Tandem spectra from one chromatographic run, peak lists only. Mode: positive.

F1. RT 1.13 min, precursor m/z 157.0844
88.951 (35) 89.951 (24) 106.959 (29) 107.959 (19) 115.965 (27) 116.930 (46) 117.936 (19) 117.964 (28) 120.935 (20) 120.968 (16) 122.951 (28) 124.972 (31) 126.058 (22) 128.958 (24) 133.980 (100) 134.044 (28) 134.939 (57) 134.985 (27) 138.930 (22) 140.958 (17) 142.961 (30) 142.982 (31)

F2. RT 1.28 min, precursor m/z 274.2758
127.054 (45) 140.098 (33) 152.926 (33) 152.966 (37) 156.974 (49) 158.922 (71) 165.055 (36) 170.958 (48) 185.948 (100) 186.934 (41) 198.903 (41) 203.890 (36) 212.993 (36) 216.942 (41) 223.946 (48) 228.950 (46) 231.933 (40) 234.951 (61) 241.959 (42) 242.912 (54) 245.886 (44) 252.947 (36)

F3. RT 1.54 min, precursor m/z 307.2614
112.039 (33) 134.941 (84) 152.057 (41) 155.855 (50) 158.924 (37) 194.909 (34) 198.937 (44) 200.201 (41) 200.951 (50) 201.007 (52) 216.941 (35) 226.785 (33) 227.883 (37) 230.944 (41) 231.074 (36) 232.885 (55) 240.915 (36) 263.912 (100) 264.893 (36) 269.915 (55) 282.880 (35) 289.881 (41)

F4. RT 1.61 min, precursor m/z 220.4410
97.989 (35) 110.978 (36) 128.949 (35) 131.001 (31) 134.938 (100) 140.918 (45) 141.067 (35) 149.982 (31) 152.953 (63) 166.920 (44) 167.934 (31) 174.947 (46) 174.979 (34) 175.959 (43) 176.929 (30) 180.951 (29) 181.996 (27) 186.929 (31) 201.021 (28) 201.207 (28) 203.184 (27) 207.032 (34)

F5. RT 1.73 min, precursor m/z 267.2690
97.991 (30) 101.950 (60) 104.009 (51) 118.944 (41) 134.941 (39) 152.926 (44) 177.914 (51) 182.899 (47) 195.018 (37) 198.931 (49) 200.925 (53) 212.949 (56) 216.950 (50) 218.938 (33) 221.920 (38) 234.947 (40) 236.949 (100) 248.898 (48) 248.964 (47) 249.960 (28) 252.944 (40)

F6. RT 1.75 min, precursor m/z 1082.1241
118.061 (23) 144.081 (100) 145.082 (39) 157.085 (19) 159.054 (18) 161.105 (57) 162.099 (22) 162.112 (16) 178.969 (18) 642.889 (13) 829.025 (5) 851.336 (20) 911.078 (20) 1013.956 (18)

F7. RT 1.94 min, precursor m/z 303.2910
118.931 (48) 142.018 (43) 180.917 (40) 194.906 (56) 209.875 (33) 212.923 (52) 216.938 (49) 220.873 (48) 227.889 (41) 227.925 (49) 234.948 (61) 237.871 (24) 237.893 (44) 244.938 (49) 245.895 (41) 250.945 (43) 251.901 (56) 255.881 (53) 256.266 (40) 263.906 (100) 265.907 (44) 273.133 (41)

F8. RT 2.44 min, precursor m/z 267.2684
134.943 (57) 138.963 (48) 168.897 (53) 174.984 (33) 183.941 (55) 184.973 (40) 185.905 (58) 198.928 (34) 216.935 (30) 221.923 (28) 230.925 (49) 234.938 (100) 237.960 (24) 239.875 (57) 248.930 (42)

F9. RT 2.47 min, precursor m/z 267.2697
104.983 (43) 127.070 (36) 130.996 (36) 134.941 (32) 162.048 (46) 162.949 (26) 184.987 (40) 188.971 (31) 192.940 (34) 194.904 (36) 198.931 (38) 201.944 (26) 204.943 (37) 212.929 (28) 215.914 (29) 218.940 (50) 219.954 (46) 220.956 (33) 229.905 (46) 234.946 (100) 235.949 (47) 252.952 (30)

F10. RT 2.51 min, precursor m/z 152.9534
93.020 (35) 106.990 (34) 112.971 (25) 116.932 (100) 118.936 (28) 124.998 (40) 130.049 (46) 134.941 (44) 152.949 (96)

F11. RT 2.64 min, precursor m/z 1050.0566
127.067 (24) 129.054 (100) 129.080 (6) 131.048 (37) 132.929 (34) 137.868 (6) 518.849 (22) 757.145 (12) 808.016 (18) 832.412 (21) 833.623 (25) 858.010 (60) 890.572 (22) 943.990 (27) 1047.890 (11)

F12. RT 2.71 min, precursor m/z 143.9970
88.954 (99) 97.958 (57) 101.952 (44) 115.972 (100) 116.931 (41) 120.937 (20) 124.978 (65) 128.982 (31) 133.979 (49) 134.945 (51)

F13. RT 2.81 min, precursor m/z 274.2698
118.929 (46) 126.076 (37) 128.924 (38) 145.020 (56) 149.014 (49) 152.952 (36) 153.949 (43) 158.929 (100) 161.027 (43) 162.934 (43) 174.987 (34) 175.975 (44) 198.925 (34) 200.947 (55) 212.924 (45) 216.943 (47) 229.040 (46) 230.925 (48) 230.961 (37) 252.953 (40) 257.972 (48) 269.911 (44)

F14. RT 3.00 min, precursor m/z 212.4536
97.989 (27) 106.958 (32) 115.970 (38) 116.935 (32) 124.974 (33) 126.971 (33) 133.977 (100) 136.935 (27) 140.970 (37) 142.044 (24) 142.981 (57) 143.985 (39) 152.980 (24) 156.976 (31) 164.968 (26) 166.967 (39) 173.967 (27) 174.981 (26) 183.055 (31) 184.975 (34) 186.964 (25) 193.941 (24)

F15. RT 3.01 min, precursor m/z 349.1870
147.078 (51) 173.100 (85) 234.960 (69) 236.132 (52) 238.795 (75) 252.909 (92) 259.169 (33) 273.104 (28) 284.298 (66) 291.824 (100) 296.874 (97) 297.070 (80) 297.893 (62) 308.920 (51) 315.202 (52) 323.208 (48)

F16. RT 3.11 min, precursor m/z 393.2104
121.104 (21) 136.066 (13) 149.025 (21) 186.918 (13) 209.049 (18) 214.931 (16) 232.934 (17) 258.875 (15) 269.866 (14) 284.092 (12) 285.176 (13) 309.172 (14) 311.843 (13) 319.897 (15) 327.964 (19) 328.905 (14) 331.217 (16) 344.155 (13) 350.863 (16) 354.878 (17) 375.863 (14) 393.210 (100)

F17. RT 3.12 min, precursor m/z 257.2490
82.048 (46) 97.958 (55) 110.071 (36) 140.914 (44) 144.071 (36) 152.956 (40) 158.924 (38) 161.093 (51) 180.000 (39) 180.965 (31) 189.026 (51) 194.912 (44) 196.072 (47) 198.917 (75) 199.917 (41) 199.996 (32) 200.063 (37) 200.924 (100) 203.042 (41) 234.943 (29) 252.948 (38) 254.934 (45)

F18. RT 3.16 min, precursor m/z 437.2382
116.074 (7) 197.000 (11) 197.081 (9) 248.948 (9) 257.108 (10) 263.125 (8) 295.194 (10) 297.938 (12) 304.934 (12) 308.909 (8) 318.896 (7) 350.352 (9) 358.857 (10) 359.243 (7) 364.900 (7) 372.853 (9) 378.868 (8) 379.194 (7) 395.212 (8) 414.909 (7) 433.776 (8) 437.235 (100)

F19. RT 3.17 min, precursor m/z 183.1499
88.952 (45) 89.957 (47) 97.958 (38) 97.971 (62) 105.071 (34) 106.963 (33) 115.970 (48) 116.935 (39) 120.957 (62) 122.953 (34) 124.975 (73) 125.071 (48) 133.979 (89) 134.939 (100) 134.973 (51) 138.963 (62) 142.984 (79) 145.946 (45) 152.951 (36) 156.972 (31) 170.958 (34) 174.979 (33)

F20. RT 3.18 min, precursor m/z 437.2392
136.066 (77) 194.041 (96) 229.046 (100) 262.854 (91) 267.912 (73) 281.019 (88) 285.868 (77) 317.048 (68) 323.859 (96) 331.220 (70) 341.132 (68) 344.387 (79) 353.224 (68) 357.247 (88) 363.268 (73) 378.870 (79) 382.913 (70) 383.700 (68) 385.072 (71) 391.374 (86) 396.898 (89) 423.334 (80)

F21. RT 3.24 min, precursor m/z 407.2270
130.121 (79) 147.114 (63) 172.068 (74) 214.921 (73) 218.893 (100) 236.899 (55) 252.074 (76) 253.095 (65) 264.903 (50) 272.341 (77) 276.916 (53) 301.954 (55) 315.149 (65) 323.247 (52) 326.912 (69) 331.235 (55) 331.879 (52) 333.846 (65) 335.411 (63) 347.904 (58) 350.858 (60) 353.979 (60)

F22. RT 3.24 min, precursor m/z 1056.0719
107.965 (45) 135.052 (100) 138.052 (46) 141.116 (48) 245.106 (45) 413.270 (29) 459.199 (5) 704.228 (57) 713.617 (12) 792.957 (34) 817.360 (35) 821.567 (18) 867.562 (25) 916.567 (34) 924.635 (43) 944.002 (33) 945.979 (33) 961.039 (43) 983.533 (25)

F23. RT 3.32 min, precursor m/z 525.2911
156.073 (17) 247.125 (17) 250.970 (13) 253.935 (14) 291.097 (12) 302.020 (15) 339.987 (12) 350.780 (16) 363.871 (12) 365.797 (12) 387.328 (16) 392.417 (12) 399.116 (12) 410.872 (15) 418.869 (16) 428.856 (15) 431.236 (15) 447.861 (12) 476.828 (13) 488.305 (12) 523.285 (14) 525.286 (100)

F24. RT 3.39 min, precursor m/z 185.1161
88.951 (28) 97.959 (62) 98.956 (18) 100.929 (18) 106.962 (54) 107.967 (25) 113.986 (36) 115.970 (36) 116.972 (19) 120.942 (21) 121.101 (16) 124.972 (53) 126.969 (26) 128.931 (24) 133.979 (100) 134.943 (27) 134.978 (25) 138.949 (23) 142.983 (58) 154.952 (31) 156.971 (23) 172.975 (32)

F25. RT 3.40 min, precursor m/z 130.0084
47.664 (61) 113.956 (50) 116.932 (100)

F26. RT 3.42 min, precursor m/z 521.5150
119.087 (42) 255.974 (43) 311.168 (43) 336.147 (45) 340.005 (46) 360.944 (38) 370.135 (56) 419.830 (50) 424.472 (46) 428.840 (39) 431.443 (44) 432.476 (52) 442.480 (42) 444.793 (40) 451.492 (80) 452.014 (96) 466.917 (43) 480.481 (100) 498.491 (81) 499.001 (53) 499.164 (56) 507.497 (89)

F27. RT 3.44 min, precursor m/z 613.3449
159.886 (12) 231.107 (12) 296.200 (10) 351.876 (15) 381.883 (17) 385.260 (13) 387.876 (17) 388.793 (11) 390.348 (15) 410.123 (15) 425.884 (15) 436.311 (12) 442.142 (14) 478.745 (11) 478.828 (11) 486.949 (11) 524.246 (12) 524.774 (11) 532.278 (13) 547.807 (10) 572.706 (11) 613.339 (100)

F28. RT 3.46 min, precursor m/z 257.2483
124.918 (56) 132.936 (37) 134.014 (52) 134.934 (78) 152.963 (57) 160.906 (57) 174.987 (49) 184.017 (57) 194.906 (43) 197.011 (37) 197.998 (46) 198.926 (100) 199.996 (44) 200.914 (52) 206.935 (54) 216.938 (78) 217.927 (44) 228.989 (40) 234.939 (50) 250.939 (42) 253.951 (48) 254.955 (36)

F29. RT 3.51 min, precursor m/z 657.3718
201.114 (23) 297.814 (14) 323.294 (8) 352.899 (21) 413.258 (15) 424.850 (23) 453.828 (22) 481.862 (16) 516.817 (24) 521.994 (23) 563.122 (14) 572.748 (21) 596.781 (19) 604.723 (22) 612.746 (20) 639.752 (15) 647.730 (15) 649.924 (8) 655.320 (24) 657.368 (100)

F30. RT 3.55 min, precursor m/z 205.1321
100.955 (47) 107.082 (46) 117.058 (49) 118.938 (48) 120.950 (28) 134.965 (67) 138.962 (100) 144.982 (63) 148.951 (55) 155.064 (55) 156.972 (52) 158.974 (34) 160.921 (42) 164.976 (37) 166.956 (52) 174.981 (28) 181.932 (39) 184.972 (46) 190.118 (28)

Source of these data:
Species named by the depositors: Bryozoan and Tunicates
MS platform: maXis
Preparation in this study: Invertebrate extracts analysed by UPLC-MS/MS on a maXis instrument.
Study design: Extracts of bryozoan and tunicate invertebrates from a reef were profiled by UPLC-MS/MS for molecular networking.
Method: UPLC-MS/MS, maXis
Material: invertebrate extract (bryozoan or tunicate)
Dataset: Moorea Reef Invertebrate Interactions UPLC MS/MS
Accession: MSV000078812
